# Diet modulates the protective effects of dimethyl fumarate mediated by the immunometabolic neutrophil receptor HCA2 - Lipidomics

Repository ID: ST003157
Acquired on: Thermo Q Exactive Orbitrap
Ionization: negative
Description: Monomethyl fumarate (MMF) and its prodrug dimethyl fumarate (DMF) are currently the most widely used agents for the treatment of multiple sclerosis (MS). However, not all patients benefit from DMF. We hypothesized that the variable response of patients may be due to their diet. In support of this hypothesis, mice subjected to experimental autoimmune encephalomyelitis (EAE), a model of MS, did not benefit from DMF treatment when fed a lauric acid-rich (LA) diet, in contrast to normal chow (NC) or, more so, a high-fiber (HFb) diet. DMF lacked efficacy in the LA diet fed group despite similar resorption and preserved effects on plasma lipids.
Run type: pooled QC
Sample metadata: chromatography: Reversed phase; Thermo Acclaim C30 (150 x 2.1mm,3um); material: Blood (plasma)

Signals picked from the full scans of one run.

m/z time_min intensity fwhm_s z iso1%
1352.592 16.75 9.8e4 20 1 71
1193.613 16.75 9.7e4 18 - -
1964.320 16.75 9.2e4 11 - -
2100.291 16.75 9.0e4 13 - -
2165.298 16.75 9.0e4 15 - -
1961.348 16.75 8.9e4 13 - -
2072.273 16.75 8.2e4 18 - -
1541.570 16.75 7.5e4 22 - -
1072.607 16.75 6.7e4 17 - -
1121.767 16.75 6.0e4 19 - -
1039.692 16.75 5.7e4 11 - -
828.576 16.75 5.0e4 27 - -
1335.603 16.79 6.6e5 20 1 59
1946.329 16.79 6.0e5 11 1 118
917.651 16.79 4.9e5 18 1 70
1403.591 16.79 4.3e5 22 1 66
2014.317 16.79 4.2e5 14 1 106
1077.671 16.79 3.6e5 18 1 46
1009.683 16.79 3.5e5 16 1 70
745.614 16.79 3.4e5 11 - -
1005.622 16.79 3.3e5 16 1 57
1213.647 16.79 3.1e5 18 1 57
944.670 16.79 2.6e5 16 1 56
1189.601 16.79 2.4e5 20 1 62
1073.609 16.79 2.2e5 16 1 67
1281.633 16.79 2.1e5 20 1 72
1257.588 16.79 2.1e5 20 1 53
1209.583 16.79 2.0e5 16 1 51
708.653 16.79 1.8e5 19 1 56
1022.760 16.79 1.7e5 17 - -
1148.629 16.79 1.6e5 20 1 80
2218.275 16.79 1.6e5 15 1 132
1277.570 16.79 1.5e5 18 - -
1027.604 16.79 1.4e5 16 1 65
1010.827 16.79 1.4e5 11 - -
859.582 16.79 1.2e5 11 - -
1868.317 16.79 1.2e5 13 1 133
1284.603 16.79 1.2e5 18 1 63
1019.637 16.79 1.1e5 13 1 60
800.617 16.79 1.1e5 16 - -
1057.635 16.79 1.1e5 15 - -
1095.590 16.79 1.0e5 10 - -
754.657 16.79 9.9e4 11 - -
2028.327 16.79 9.2e4 13 1 130
1004.618 16.79 8.4e4 17 - -
2140.259 16.79 8.4e4 17 - -
1163.579 16.79 8.4e4 11 - -
867.659 16.79 8.3e4 11 - -
1261.596 16.79 8.1e4 18 - -
2233.285 16.79 7.6e4 13 - -
1155.611 16.79 7.6e4 11 - -
1732.341 16.79 7.2e4 11 - -
1621.571 16.79 6.8e4 25 - -
2076.284 16.79 6.6e4 13 - -
1463.553 16.79 5.9e4 19 - -
2760.998 16.79 5.9e4 13 - -
1349.622 16.84 2.1e5 22 1 59
1008.741 16.84 1.1e5 23 1 41
1125.624 16.84 7.7e4 16 - -
1413.545 16.84 7.2e4 23 - -
956.659 16.84 7.0e4 23 - -
948.708 16.84 5.4e4 19 - -
1329.583 16.84 5.0e4 21 - -
509.496 16.84 4.6e4 83 - -
682.637 16.88 3.1e5 14 1 54
888.671 16.88 3.1e5 27 1 56
778.578 16.88 1.7e5 11 - -
1189.767 16.88 1.5e5 22 1 81
1393.563 16.88 1.2e5 24 - -
1485.596 16.88 1.1e5 24 1 74
1553.584 16.88 1.0e5 22 1 58
1461.549 16.88 9.3e4 22 - -
1420.582 16.88 7.6e4 22 - -
1597.525 16.88 5.6e4 31 - -
842.631 16.88 5.2e4 13 - -
992.666 16.92 7.9e5 11 1 64
900.717 16.92 4.1e5 8 1 62
1104.869 16.92 3.5e5 11 1 71
870.705 16.92 3.4e5 8 1 72
1671.381 16.92 2.8e5 6 1 94
1060.652 16.92 2.3e5 8 1 63
938.630 16.92 2.1e5 8 1 54
1807.355 16.92 2.0e5 8 1 109
1740.370 16.92 2.0e5 6 - -
974.588 16.92 1.8e5 8 1 50
972.591 16.92 1.6e5 8 1 63
1875.343 16.92 1.5e5 11 1 113
978.598 16.92 1.4e5 8 1 40
914.648 16.92 1.2e5 8 1 50
1943.325 16.92 1.2e5 8 - -
970.670 16.92 1.1e5 8 - -
1196.630 16.92 1.1e5 8 1 51
1607.559 16.92 1.1e5 24 - -
878.671 16.92 8.7e4 8 - -
911.615 16.92 8.1e4 8 - -
1046.587 16.92 7.0e4 10 - -
982.637 16.92 6.5e4 8 - -
1530.540 16.92 5.0e4 22 1 118
1488.566 16.92 4.9e4 11 - -
495.480 16.92 4.0e4 58 - -
784.624 16.94 6.6e5 13 1 50
852.613 16.94 1.4e5 10 1 50
1006.680 16.94 1.3e5 16 1 60
1540.572 16.94 1.3e5 24 - -
1128.640 16.94 1.3e5 10 - -
888.717 16.94 1.1e5 10 1 67
1675.545 16.94 6.6e4 13 1 85
920.601 16.94 6.6e4 8 - -
646.617 16.98 7.4e5 10 1 45
1171.783 16.98 1.6e5 10 1 69
984.745 16.98 9.7e4 20 - -
760.610 16.98 6.5e4 9 - -
856.622 16.98 6.4e4 10 - -
1074.668 16.98 6.3e4 16 - -
1210.648 16.98 3.5e4 16 - -
1239.775 16.98 3.3e4 9 - -
938.691 17.02 5.0e5 18 1 58
684.612 17.02 4.2e5 11 - -
711.629 17.02 3.3e5 11 - -
682.594 17.02 3.2e5 10 - -
709.613 17.02 2.5e5 10 1 43
686.608 17.02 1.5e5 9 - -
762.625 17.02 1.0e5 9 - -
730.580 17.02 7.1e4 11 - -
1058.759 17.02 4.6e4 12 - -
808.522 17.02 3.3e4 12 - -
976.741 17.06 9.9e4 10 1 75
1142.656 17.06 4.0e4 17 - -
828.696 17.06 3.8e4 8 - -
780.596 17.09 2.0e5 12 1 47
998.764 17.09 1.4e5 10 1 59
1147.785 17.09 1.1e5 14 1 84
972.750 17.09 3.3e4 8 - -
692.660 17.12 8.0e4 10 1 43
738.667 17.12 7.9e4 12 1 45
1066.751 17.12 5.4e4 10 1 61
892.651 17.12 3.5e4 8 - -
622.618 17.15 9.2e5 12 1 46
685.615 17.15 4.0e5 12 1 44
1002.757 17.15 6.8e4 14 1 67
834.645 17.15 6.3e4 13 1 56
786.522 17.15 5.3e4 10 1 55
878.631 17.15 4.2e4 23 1 62
658.595 17.19 4.7e5 12 1 46
706.640 17.19 2.5e5 10 1 49
810.643 17.19 1.9e5 13 1 57
660.634 17.19 1.5e5 10 1 46
696.611 17.19 9.6e4 10 - -
723.631 17.19 7.4e4 10 - -
736.612 17.19 6.7e4 8 - -
784.524 17.19 6.2e4 14 - -
767.542 17.19 5.2e4 8 - -
882.709 17.19 4.3e4 15 - -
757.513 17.19 4.2e4 8 - -
844.648 17.22 6.7e4 19 1 35
772.627 17.22 5.4e4 11 1 37
863.717 17.29 6.8e4 16 - -
952.743 17.29 6.0e4 11 1 69
1186.640 17.29 5.4e4 18 1 51
802.691 17.29 3.8e4 13 - -
352.855 17.29 3.7e4 28 - -
1390.602 17.29 3.3e4 16 - -
914.690 17.31 6.6e5 16 1 55
982.677 17.31 1.4e5 16 1 60
555.480 17.31 1.2e5 9 1 46
1050.666 17.31 9.7e4 15 1 51
756.593 17.31 9.5e4 9 1 53
1118.653 17.31 6.3e4 16 1 70
978.759 17.31 5.4e4 19 1 71
974.765 17.31 5.3e4 11 1 82
1188.706 17.31 4.7e4 11 1 69
1254.625 17.31 4.5e4 13 1 56
746.566 17.31 4.2e4 10 - -
854.667 17.31 3.6e4 16 1 46
729.639 17.34 8.2e5 10 1 48
984.746 17.34 6.5e5 11 1 64
677.554 17.34 4.1e5 9 1 52
780.636 17.34 2.7e5 10 1 51
830.546 17.34 1.6e5 9 1 38
858.710 17.34 1.5e5 9 - -
828.547 17.34 1.3e5 10 1 58
1052.732 17.34 1.3e5 11 1 61
726.664 17.34 9.6e4 9 1 34
756.676 17.34 8.2e4 15 1 37
812.701 17.34 6.4e4 10 - -
960.830 17.34 6.4e4 10 1 81
826.626 17.34 6.2e4 10 1 72
1120.718 17.34 6.1e4 12 1 78
794.556 17.34 4.9e4 12 - -
796.583 17.34 4.9e4 9 - -
894.662 17.34 4.8e4 12 - -
1256.691 17.34 4.2e4 9 - -
1324.682 17.34 4.0e4 12 - -
1322.611 17.34 3.5e4 16 1 80
1010.763 17.37 3.3e5 15 1 65
762.561 17.37 9.8e4 10 1 58
928.800 17.37 8.3e4 10 - -
1165.771 17.37 7.4e4 19 1 57
765.560 17.37 6.2e4 12 1 65
1084.773 17.37 5.6e4 15 - -
716.542 17.37 5.3e4 8 1 66
822.641 17.37 4.2e4 9 1 53
1316.243 17.37 4.1e4 7 - -
378.375 17.37 3.4e4 7 - -
1214.725 17.37 3.4e4 12 - -
757.649 17.37 3.3e4 8 1 73
748.610 17.41 2.3e5 8 1 45
796.522 17.41 1.9e5 12 1 46
779.540 17.41 1.7e5 10 1 54
769.511 17.41 1.4e5 10 1 58
762.529 17.41 1.0e5 10 - -
724.650 17.41 7.0e4 12 1 46
1078.747 17.41 6.5e4 15 1 79
795.597 17.41 5.4e4 12 - -
714.544 17.41 4.4e4 10 1 59
1072.761 17.41 3.9e4 17 - -
1306.218 17.41 3.7e4 7 1 102
664.628 17.43 7.5e4 17 1 51
710.634 17.43 5.0e4 17 - -
1073.768 17.43 4.2e4 14 - -
1028.778 17.45 4.3e4 14 1 67
1033.753 17.45 3.3e4 17 - -
941.700 17.48 3.3e5 20 1 56
1009.688 17.48 1.9e5 18 1 46
813.690 17.48 1.4e5 15 1 52
710.671 17.48 4.4e4 9 - -
784.628 17.51 1.7e5 16 1 44
1036.778 17.51 6.9e4 39 - -
836.658 17.51 5.9e4 19 1 61
696.654 17.51 4.1e4 15 1 47
870.710 17.54 4.7e5 13 1 57
824.704 17.54 1.8e5 10 1 54
887.696 17.54 5.2e4 9 - -
852.616 17.54 4.1e4 14 - -
974.756 17.54 3.8e4 9 - -
983.787 17.54 3.7e4 14 - -
862.678 17.54 3.6e4 9 1 79
949.874 17.58 6.1e4 11 - -
902.692 17.58 4.5e4 18 1 59
960.750 17.62 9.0e5 12 1 66
1028.737 17.62 1.8e5 12 1 64
812.660 17.62 1.2e5 15 1 46
1191.788 17.62 9.2e4 26 1 71
378.156 17.62 9.0e4 12 - -
598.857 17.62 8.8e4 24 - -
394.893 17.62 8.8e4 16 - -
1096.724 17.62 8.3e4 12 - -
666.844 17.62 8.0e4 44 - -
1232.698 17.62 6.6e4 9 - -
1165.716 17.62 5.7e4 9 - -
734.832 17.62 5.7e4 52 - -
1300.684 17.62 5.1e4 9 - -
612.872 17.62 4.9e4 52 - -
680.860 17.62 4.8e4 46 - -
530.869 17.62 4.8e4 18 - -
408.909 17.62 4.8e4 15 - -
748.848 17.62 4.7e4 46 - -
1368.674 17.62 4.4e4 9 - -
766.699 17.62 4.3e4 12 - -
858.685 17.62 3.4e4 50 - -
986.765 17.67 5.5e5 16 1 62
1123.789 17.67 1.5e5 22 1 79
678.646 17.67 1.4e5 9 1 51
1054.748 17.67 1.0e5 16 1 71
900.713 17.67 8.5e4 27 1 60
1122.737 17.67 5.9e4 12 - -
1060.778 17.67 5.8e4 16 1 61
1190.723 17.67 5.3e4 13 1 45
1009.755 17.67 4.5e4 14 - -
1037.782 17.67 4.4e4 41 - -
1258.713 17.67 4.1e4 19 - -
477.471 17.67 3.4e4 12 - -
1326.700 17.67 3.3e4 13 1 69
834.646 17.70 1.2e5 11 1 50
1048.768 17.70 1.0e5 16 1 64
626.365 17.70 6.5e4 8 - -
1009.806 17.70 4.8e4 20 1 49
1149.804 17.74 1.0e5 25 1 70
984.799 17.74 3.6e4 21 - -
786.644 17.78 3.2e5 18 1 49
982.800 17.78 1.5e5 12 - -
652.630 17.78 1.4e5 9 1 43
720.657 17.78 1.1e5 12 - -
854.633 17.78 7.8e4 16 1 51
674.650 17.78 4.9e4 9 1 60
1059.768 17.78 3.6e4 21 - -
1051.788 17.78 3.5e4 12 - -
636.635 17.81 6.4e5 12 1 43
672.612 17.81 3.0e5 9 1 48
699.631 17.81 2.2e5 9 1 46
936.750 17.81 7.1e4 14 1 58
750.628 17.81 4.7e4 9 - -
922.622 17.81 4.1e4 15 1 54
798.539 17.81 3.4e4 9 - -
810.644 17.89 5.2e4 10 - -
736.686 17.89 4.2e4 10 - -
1024.767 17.89 3.7e4 14 - -
680.659 17.92 3.2e5 15 1 49
726.665 17.92 3.0e5 15 1 54
836.657 17.92 1.8e5 12 1 58
716.636 17.92 1.1e5 12 1 59
963.766 17.92 7.6e4 19 - -
904.644 17.92 5.8e4 7 - -
743.655 17.92 5.3e4 15 - -
762.625 17.97 6.6e5 11 1 44
793.554 17.97 5.2e5 11 1 47
812.534 17.97 4.4e5 11 1 45
810.537 17.97 3.9e5 11 1 55
1334.246 17.97 2.7e5 8 1 91
708.653 17.97 2.6e5 11 1 64
776.576 17.97 2.5e5 11 1 46
808.615 17.97 2.4e5 11 1 49
1344.275 17.97 2.3e5 8 1 111
874.694 17.97 2.1e5 23 1 65
738.664 17.97 1.9e5 11 1 40
942.814 17.97 1.9e5 11 1 64
730.556 17.97 1.1e5 11 1 75
1352.182 17.97 9.7e4 8 - -
728.558 17.97 9.6e4 13 1 48
1064.816 17.97 8.4e4 141 - -
392.391 17.97 7.7e4 10 - -
771.664 17.97 6.1e4 10 1 59
1132.802 17.97 6.1e4 27 - -
807.570 17.97 5.5e4 10 - -
707.615 17.97 4.3e4 10 - -
756.674 17.97 3.6e4 12 - -
848.680 17.97 3.4e4 24 - -
942.681 17.97 3.4e4 20 1 64
783.526 18.01 3.6e5 11 1 53
1004.773 18.01 2.1e5 13 1 62
776.544 18.01 1.6e5 11 1 54
924.711 18.01 1.2e5 17 1 63
694.575 18.01 1.0e5 13 - -
773.497 18.01 6.9e4 10 - -
1073.764 18.01 5.3e4 9 1 84
1072.759 18.01 4.1e4 11 - -
816.835 18.01 4.0e4 65 - -
1044.760 18.01 3.3e4 23 - -
954.756 18.01 3.3e4 12 - -
838.718 18.06 7.0e4 11 - -
974.764 18.06 5.0e4 18 1 59
884.724 18.08 1.8e5 12 1 54
887.728 18.08 1.5e5 16 1 54
890.691 18.08 1.4e5 21 1 59
1030.791 18.08 7.5e4 12 1 64
758.610 18.08 6.2e4 9 1 46
955.716 18.08 4.6e4 21 1 48
952.709 18.08 3.8e4 11 - -
812.659 18.11 9.1e4 12 1 52
859.670 18.11 7.6e4 8 1 78
916.708 18.17 2.2e5 20 1 59
980.776 18.17 9.4e4 14 1 65
984.696 18.17 5.5e4 18 1 51
1012.780 18.23 5.5e5 13 1 66
1148.755 18.23 6.0e4 11 1 71
1216.740 18.23 5.0e4 13 1 70
1284.726 18.23 4.0e4 13 1 82
1080.767 18.28 1.2e5 13 1 58
1038.794 18.32 1.4e5 19 1 69
1011.770 18.32 5.0e4 19 - -
792.714 18.32 4.9e4 9 - -
1106.780 18.32 3.4e4 14 1 73
686.626 18.35 7.0e5 12 1 47
713.645 18.35 5.1e5 12 1 50
868.745 18.35 1.8e5 11 1 60
666.645 18.35 8.8e4 14 1 46
764.643 18.35 8.3e4 9 1 51
812.555 18.35 6.7e4 9 1 50
858.717 18.35 4.6e4 8 - -
785.544 18.35 4.5e4 11 - -
795.573 18.35 4.4e4 11 - -
885.734 18.35 4.2e4 11 - -
810.633 18.35 3.4e4 9 - -
862.615 18.39 7.4e4 13 1 70
879.605 18.39 4.2e4 13 - -
886.740 18.39 4.0e4 10 - -
1122.774 18.39 3.7e4 97 - -
740.682 18.44 1.5e5 14 1 51
730.653 18.44 6.2e4 14 1 54
757.672 18.44 3.4e4 14 1 51
694.676 18.46 1.6e5 14 1 47
1151.820 18.46 1.4e5 14 1 73
986.800 18.46 7.9e4 92 1 31
985.800 18.46 7.0e4 15 - -
725.646 18.49 2.9e5 10 1 46
1011.820 18.49 1.4e5 20 1 61
1260.728 18.49 8.6e4 12 1 66
724.687 18.49 4.3e4 10 1 43
1037.784 18.49 4.1e4 17 - -
722.671 18.49 3.4e4 10 - -
662.649 18.53 6.0e5 10 1 49
698.627 18.53 4.0e5 10 1 50
1014.794 18.53 3.0e5 42 1 71
1056.767 18.53 2.2e5 12 1 69
938.762 18.53 1.3e5 12 1 56
1124.755 18.53 1.2e5 12 1 66
1192.741 18.53 1.1e5 12 1 60
1328.716 18.53 6.1e4 15 1 75
1396.703 18.53 4.7e4 12 1 84
1464.691 18.53 4.6e4 12 1 84
